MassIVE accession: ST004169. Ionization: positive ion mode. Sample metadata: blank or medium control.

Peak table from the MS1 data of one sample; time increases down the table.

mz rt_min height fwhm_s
96.0641 21.56 1.1e4 36
290.0340 21.56 1.1e4 19
188.0916 21.56 1.1e4 40
254.0633 21.56 1.0e4 47
423.1821 21.59 2.3e4 136
94.0455 21.59 1.8e4 19
118.0905 21.63 1.7e4 13
260.1852 21.63 1.3e4 137
115.0504 21.63 1.1e4 55
179.0637 21.63 1.1e4 19
154.0495 21.63 1.0e4 32
142.0517 21.63 9.4e3 36
536.1645 21.67 2.9e4 323
212.1088 21.67 1.3e4 44
212.0328 21.67 1.1e4 51
538.1631 21.67 1.1e4 23
214.0986 21.70 3.8e4 232
212.1047 21.70 3.0e4 61
180.0027 21.70 1.3e4 71
143.0107 21.70 1.2e4 44
244.2268 21.70 1.1e4 30
92.0710 21.70 1.0e4 15
200.1473 21.70 1.0e4 27
87.0922 21.70 9.7e3 21
123.0368 21.70 9.0e3 55
215.0941 21.74 2.1e4 176
271.1513 21.74 1.8e4 69
161.0500 21.74 1.6e4 312
159.1127 21.74 1.5e4 136
136.9498 21.74 1.2e4 13
167.1430 21.74 1.2e4 15
133.0760 21.74 1.1e4 49
206.1539 21.74 1.1e4 55
135.0804 21.74 1.0e4 44
203.9932 21.74 9.8e3 34
273.9597 21.77 2.3e4 210
351.9368 21.77 1.6e4 100
313.1752 21.77 1.5e4 68
195.9827 21.77 1.2e4 94
267.1588 21.77 1.2e4 19
269.2471 21.77 1.0e4 30
140.0706 21.77 8.9e3 42
157.1223 21.77 8.1e3 11
119.0605 21.81 7.7e3 11
164.1434 21.81 7.1e3 15
215.1276 21.84 1.2e4 97
227.1386 21.84 1.0e4 23
186.1851 21.84 9.1e3 17
118.0821 21.88 1.9e4 43
280.9830 21.88 1.3e4 41
227.1639 21.88 1.2e4 46
151.1229 21.88 1.1e4 41
126.1278 21.88 1.0e4 93
166.1437 21.88 9.9e3 51
202.9215 21.88 9.1e3 28
113.0460 21.88 8.7e3 15
162.0912 21.88 8.0e3 21
97.9917 21.91 4.4e4 394
89.0602 21.91 1.1e4 28
612.1813 21.91 1.0e4 21
201.1121 21.91 9.1e3 8
133.1003 21.91 8.2e3 13
212.0840 21.95 3.0e4 53
213.1119 21.95 1.4e4 233
239.0887 21.95 9.5e3 41
359.2042 21.95 8.5e3 28
162.0761 21.95 8.4e3 32
213.0941 21.98 2.6e4 251
251.9779 21.98 1.6e4 60
135.1169 21.98 1.1e4 34
272.2217 21.98 9.9e3 21
122.0715 21.98 9.5e3 13
181.0476 21.98 9.1e3 17
241.1431 21.98 8.9e3 26
203.9556 22.02 1.4e4 36
190.1073 22.02 1.3e4 69
123.0846 22.02 1.2e4 86
198.1125 22.02 1.1e4 30
102.0131 22.02 1.1e4 45
198.0168 22.02 1.0e4 36
225.1845 22.02 9.2e3 36
139.0614 22.02 9.0e3 17
210.1001 22.02 8.3e3 17
212.1054 22.06 3.1e4 38
274.9937 22.06 2.3e4 75
235.0802 22.06 2.1e4 182
119.0854 22.06 1.2e4 24
183.1127 22.06 1.1e4 17
187.0964 22.06 9.9e3 15
124.0411 22.09 4.5e4 15
195.0877 22.09 1.9e4 203
144.0655 22.09 1.3e4 112
150.0512 22.09 1.1e4 26
239.1637 22.09 1.1e4 19
197.0168 22.16 5.9e4 237
163.1117 22.16 1.2e4 32
122.5473 22.16 1.2e4 24
161.9987 22.16 9.8e3 19
105.0743 22.16 7.6e3 11
103.0506 22.20 1.4e4 60
210.1699 22.20 1.4e4 32
177.1485 22.20 1.3e4 49
225.1482 22.20 9.7e3 24
99.0921 22.24 1.1e4 39
142.1168 22.24 9.8e3 15
96.0641 22.24 8.1e3 13
165.0704 22.27 2.4e4 129
250.9938 22.27 1.9e4 64
245.0197 22.27 1.1e4 54
300.1803 22.27 9.9e3 30
201.1120 22.31 1.1e4 34
164.1433 22.31 1.1e4 39
190.1436 22.31 1.0e4 13
200.1725 22.31 9.3e3 17
113.0964 22.31 8.8e3 11
239.1387 22.34 2.2e4 285
140.0818 22.34 1.7e4 94
140.0107 22.34 1.0e4 43
257.9673 22.34 1.0e4 21
538.1619 22.34 8.6e3 23
217.1796 22.38 2.3e4 74
173.0168 22.38 1.7e4 182
179.0636 22.38 8.4e3 19
198.0008 22.41 4.5e4 250
124.0969 22.41 1.9e4 208
346.9814 22.41 1.5e4 58
136.9498 22.41 1.1e4 30
247.9829 22.41 1.0e4 15
188.0918 22.41 9.8e3 28
288.2164 22.41 9.2e3 26
115.0505 22.41 8.1e3 19
133.1013 22.41 7.9e3 19
185.0920 22.41 7.8e3 15
125.0380 22.45 5.5e4 884
140.0211 22.45 1.9e4 447
172.1695 22.45 1.3e4 79
157.0284 22.45 1.2e4 50
321.9121 22.45 1.1e4 30
122.0715 22.45 1.1e4 28
254.0634 22.45 1.0e4 23
179.0538 22.45 9.4e3 32
150.0512 22.45 9.0e3 28
191.1276 22.48 2.7e4 177
275.0906 22.48 2.0e4 129
127.0503 22.48 1.2e4 26
256.0586 22.48 1.2e4 79
137.0651 22.48 1.1e4 56
145.0971 22.48 1.0e4 47
189.1120 22.48 1.0e4 13
239.1274 22.52 1.7e4 243
286.1644 22.52 7.7e3 9
282.9725 22.56 1.9e4 102
162.0761 22.56 1.0e4 17
124.0412 22.59 4.6e4 43
118.0821 22.59 1.5e4 19
102.0131 22.59 1.1e4 21
135.0804 22.59 9.4e3 32
253.1430 22.63 1.0e4 13
165.0673 22.66 5.3e4 868
221.0167 22.66 1.6e4 260
157.1415 22.66 8.5e3 13
212.1055 22.70 2.2e4 13
219.9826 22.70 1.7e4 233
151.0614 22.70 1.2e4 43
148.0869 22.70 1.0e4 32
185.0919 22.70 8.7e3 11
171.1205 22.70 8.6e3 19
84.0449 22.70 8.5e3 15
152.1281 22.73 3.2e4 254
229.1432 22.73 2.1e4 69
330.1694 22.73 1.4e4 13
143.0484 22.73 1.4e4 43
140.0668 22.73 1.2e4 85
237.1846 22.73 1.1e4 24
181.0477 22.73 9.5e3 17
210.1698 22.73 8.0e3 13
141.0508 22.77 7.8e4 109
124.0417 22.77 3.5e4 25
163.0327 22.81 2.1e4 265
203.9556 22.81 1.2e4 34
274.0565 22.84 2.0e4 113
291.0681 22.84 2.0e4 56
405.1989 22.88 2.7e4 12
149.1172 22.88 2.3e4 117
129.1274 22.88 2.1e4 85
259.1900 22.88 1.5e4 40
269.2106 22.88 1.4e4 270
135.1016 22.91 7.8e4 296
180.1593 22.91 5.2e4 153
125.0962 22.91 3.3e4 48
91.0546 22.91 2.9e4 33
199.1328 22.91 2.0e4 136
255.1587 22.91 1.5e4 140
237.1482 22.91 1.4e4 29
256.1751 22.91 1.3e4 55
173.0808 22.94 9.2e4 420
383.2166 22.94 7.8e4 16
339.2635 22.94 7.3e4 10
155.1065 22.94 6.5e4 18
243.2176 22.94 4.2e4 10
167.1065 22.94 3.8e4 150
171.1016 22.94 3.8e4 140
365.2060 22.94 3.8e4 14
329.0045 22.94 3.7e4 54
185.1535 22.94 3.6e4 48
293.2217 22.94 3.6e4 11
327.0075 22.94 3.3e4 71
262.1644 22.94 3.2e4 54
111.0807 22.94 2.9e4 47
202.1437 22.94 2.8e4 108
213.1483 22.94 2.7e4 60
141.0909 22.94 2.7e4 177
244.1540 22.94 2.6e4 118
215.1639 22.94 2.5e4 37
251.1539 22.94 2.4e4 114
272.1851 22.94 2.3e4 36
197.1171 22.94 2.3e4 88
115.0756 22.94 2.2e4 31
151.1117 22.94 2.1e4 52
255.1950 22.94 2.0e4 36
135.1168 22.94 1.9e4 26
225.1845 22.94 1.8e4 22
105.0702 22.94 1.7e4 37
212.1642 22.97 8.8e4 12
227.2002 22.97 8.5e4 14
213.1595 22.97 8.4e4 11
173.1171 22.97 7.7e4 18
273.2530 22.97 7.0e4 12
186.1487 22.97 6.5e4 15
230.1748 22.97 6.0e4 43
118.0653 22.97 5.6e4 23
217.1908 22.97 5.1e4 17
244.2266 22.97 4.7e4 13
123.1169 22.97 4.4e4 26
185.1283 22.97 4.4e4 15
272.2329 22.97 4.3e4 10
222.1486 22.97 4.2e4 13
191.1640 22.97 4.1e4 80
211.1327 22.97 4.0e4 36
121.1013 22.97 3.9e4 46
304.2476 22.97 3.7e4 67
262.2372 22.97 3.7e4 15
155.0701 22.97 3.6e4 318
253.1795 22.97 3.4e4 66
234.1848 22.97 3.2e4 17
205.0858 22.97 3.0e4 81
275.1749 22.97 3.0e4 10
253.1905 22.97 3.0e4 10
220.1329 22.97 3.0e4 17
286.2482 22.97 2.9e4 8
169.1222 22.97 2.9e4 34
232.1539 22.97 2.8e4 35
294.2058 22.97 2.8e4 8
288.2527 22.97 2.7e4 12
228.1592 22.97 2.7e4 24
177.0545 22.97 2.7e4 16
213.1957 22.97 2.6e4 8
213.1847 22.97 2.6e4 26
183.1379 22.97 2.6e4 56
258.2424 22.97 2.6e4 13
184.1331 22.97 2.5e4 88
161.0960 22.97 2.3e4 14
254.2109 22.97 2.3e4 10
97.0652 22.97 2.3e4 36
288.1799 22.97 2.2e4 41
274.2006 22.97 2.2e4 39
206.1538 22.97 2.2e4 39
225.1959 22.97 2.1e4 15
239.1638 22.97 2.1e4 19
134.0964 22.97 2.1e4 51
163.0752 22.97 2.1e4 62
179.1065 22.97 2.0e4 63
267.1713 22.97 1.9e4 10
143.1066 22.97 1.8e4 93
257.1642 22.97 1.8e4 8
121.0286 22.97 1.8e4 50
286.2371 22.97 1.8e4 169
208.1906 22.97 1.8e4 27
165.1273 22.97 1.7e4 20
177.1272 22.97 1.6e4 28
190.1436 22.97 1.5e4 31
198.1124 22.97 1.3e4 16
238.1798 23.01 7.3e4 13
190.0498 23.01 7.2e4 58
199.0725 23.01 6.8e4 8
180.1381 23.01 5.8e4 25
291.2424 23.01 5.8e4 10
192.1381 23.01 5.6e4 61
209.1646 23.01 5.5e4 12
91.0951 23.01 5.3e4 142
218.1101 23.01 5.2e4 262
196.1330 23.01 5.1e4 76
181.1221 23.01 5.1e4 38
188.1280 23.01 5.0e4 691
182.1538 23.01 5.0e4 21
243.2064 23.01 4.5e4 8
210.0409 23.01 4.4e4 15
137.0960 23.01 4.3e4 28
211.1690 23.01 4.1e4 17
226.0833 23.01 4.0e4 8
193.1335 23.01 3.7e4 31
261.1593 23.01 3.6e4 10
235.1802 23.01 3.6e4 10
127.1118 23.01 3.6e4 36
119.0857 23.01 3.4e4 16
287.0993 23.01 3.4e4 8
278.2108 23.01 3.2e4 8
187.1439 23.01 3.1e4 23
216.0990 23.01 3.1e4 12
113.0905 23.01 3.0e4 41
166.1225 23.01 2.8e4 31
324.2162 23.01 2.8e4 19
270.2423 23.01 2.7e4 8
258.2061 23.01 2.6e4 22
231.0622 23.01 2.6e4 16
182.1175 23.01 2.6e4 26
127.0754 23.01 2.6e4 73
241.2159 23.01 2.6e4 58
204.1381 23.01 2.4e4 23
243.1487 23.01 2.4e4 10
257.2219 23.01 2.3e4 8
236.1641 23.01 2.3e4 13
163.1116 23.01 2.2e4 26
171.1378 23.01 2.1e4 64
216.1956 23.01 2.1e4 15
256.1902 23.01 2.0e4 10
179.1177 23.01 2.0e4 80
167.1429 23.01 1.9e4 32
159.1572 23.01 1.9e4 60
286.2735 23.01 1.9e4 14
250.1796 23.01 1.9e4 11
223.1690 23.01 1.8e4 80
95.0859 23.01 1.8e4 28
168.1018 23.01 1.7e4 56
193.1222 23.01 1.7e4 39
226.1435 23.01 1.7e4 30
155.0814 23.01 1.7e4 82
122.0602 23.01 1.6e4 141
269.2471 23.01 1.6e4 28
153.1273 23.01 1.6e4 84
358.2006 23.04 7.9e4 15
152.1069 23.04 7.3e4 31
165.1022 23.04 6.2e4 23
195.1377 23.04 5.4e4 21
173.1647 23.04 5.1e4 14
164.1069 23.04 4.8e4 75
208.1693 23.04 4.7e4 15
111.1171 23.04 4.2e4 64
117.0701 23.04 4.0e4 12
196.1694 23.04 4.0e4 13
153.0909 23.04 3.8e4 425
254.2474 23.04 3.6e4 10
198.1850 23.04 3.0e4 19
330.2631 23.04 2.9e4 12
327.0773 23.04 2.7e4 14
139.1116 23.04 2.6e4 51
272.2578 23.04 2.5e4 20
162.1275 23.04 2.4e4 19
234.1485 23.04 2.4e4 12
216.1592 23.04 2.2e4 89
125.0598 23.04 2.2e4 45
197.1534 23.04 2.1e4 26
251.2000 23.04 2.1e4 22
326.2797 23.04 2.0e4 10
226.2162 23.04 1.9e4 12
129.0546 23.04 1.8e4 31
109.0651 23.04 1.4e4 94
247.1801 23.07 8.9e4 12
230.2475 23.07 7.3e4 15
154.9901 23.07 6.7e4 27
150.0913 23.07 6.6e4 49
139.0753 23.07 6.5e4 186
144.1382 23.07 6.3e4 111
168.1382 23.07 5.3e4 43
226.1799 23.07 4.9e4 19
210.1851 23.07 4.4e4 15
282.2786 23.07 4.3e4 10
249.1956 23.07 3.9e4 10
183.1015 23.07 3.8e4 612
610.1833 23.07 3.0e4 112
101.0601 23.07 3.0e4 75
186.9524 23.07 2.8e4 82
252.1588 23.07 2.3e4 16
222.1849 23.07 2.3e4 12
186.1851 23.07 2.3e4 29
391.2832 23.07 2.2e4 33
419.3147 23.07 2.1e4 51
188.1643 23.07 1.9e4 77
156.0401 23.07 1.8e4 35
239.1273 23.07 1.7e4 29
192.1017 23.07 1.7e4 12
99.0808 23.07 1.6e4 24
284.1964 23.07 1.3e4 40
256.2630 23.10 8.2e4 12
169.1334 23.10 7.9e4 25
111.0919 23.10 7.0e4 33
194.1538 23.10 6.9e4 20
109.0763 23.10 6.4e4 64
151.0865 23.10 5.5e4 49
279.0928 23.10 4.9e4 19
